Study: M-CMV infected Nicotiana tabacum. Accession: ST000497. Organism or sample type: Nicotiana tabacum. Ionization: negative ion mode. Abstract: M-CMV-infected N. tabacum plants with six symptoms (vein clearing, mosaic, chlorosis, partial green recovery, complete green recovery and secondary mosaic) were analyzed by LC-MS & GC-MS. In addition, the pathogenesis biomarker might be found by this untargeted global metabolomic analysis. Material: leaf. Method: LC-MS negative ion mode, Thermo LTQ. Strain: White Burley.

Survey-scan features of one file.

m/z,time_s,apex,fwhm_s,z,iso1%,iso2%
96.9,38,5.2e5,3,1,2,-
99.0,38,1.6e5,2,-,-,-
209.0,38,1.4e5,2,1,8,11
105.0,38,1.1e5,2,1,4,-
196.9,38,7.3e4,2,1,19,-
226.9,38,4.1e4,1,1,11,-
81.0,38,3.7e4,2,-,-,-
171.0,38,3.5e4,2,-,-,-
270.9,38,1.9e4,2,-,-,-
327.0,38,1.6e4,2,-,-,-
111.1,38,1.4e4,3,-,-,-
249.0,38,1.4e4,2,-,-,-
175.1,38,1.3e4,2,-,-,-
201.1,38,1.0e4,2,-,-,-
252.9,38,8.1e4,2,1,25,-
167.0,38,3.8e4,2,-,-,-
235.0,38,3.6e4,2,-,-,-
309.0,38,1.8e4,2,-,-,-
205.0,38,1.7e4,2,-,-,-
109.0,38,1.3e4,2,-,-,-
236.9,38,1.3e4,4,-,-,-
131.0,38,1.9e5,3,-,-,-
260.8,38,3.0e4,3,-,-,-
236.0,38,2.6e4,1,-,-,-
104.1,38,2.4e4,4,-,-,-
360.8,38,1.5e4,2,-,-,-
138.0,38,1.2e4,2,-,-,-
336.8,38,1.2e4,2,1,34,-
163.0,39,1.2e5,2,1,11,-
161.9,39,1.1e5,2,-,-,-
262.9,39,2.5e4,2,-,-,-
261.8,39,2.3e4,2,-,-,-
108.0,39,1.6e4,2,-,-,-
263.8,39,1.4e4,2,-,-,-
361.9,39,1.1e4,3,-,-,-
124.0,39,4.7e5,2,1,14,1
244.9,39,4.9e4,2,-,-,-
246.0,39,4.2e4,2,1,23,-
208.0,39,3.4e4,2,-,-,-
283.0,39,1.2e4,4,-,-,-
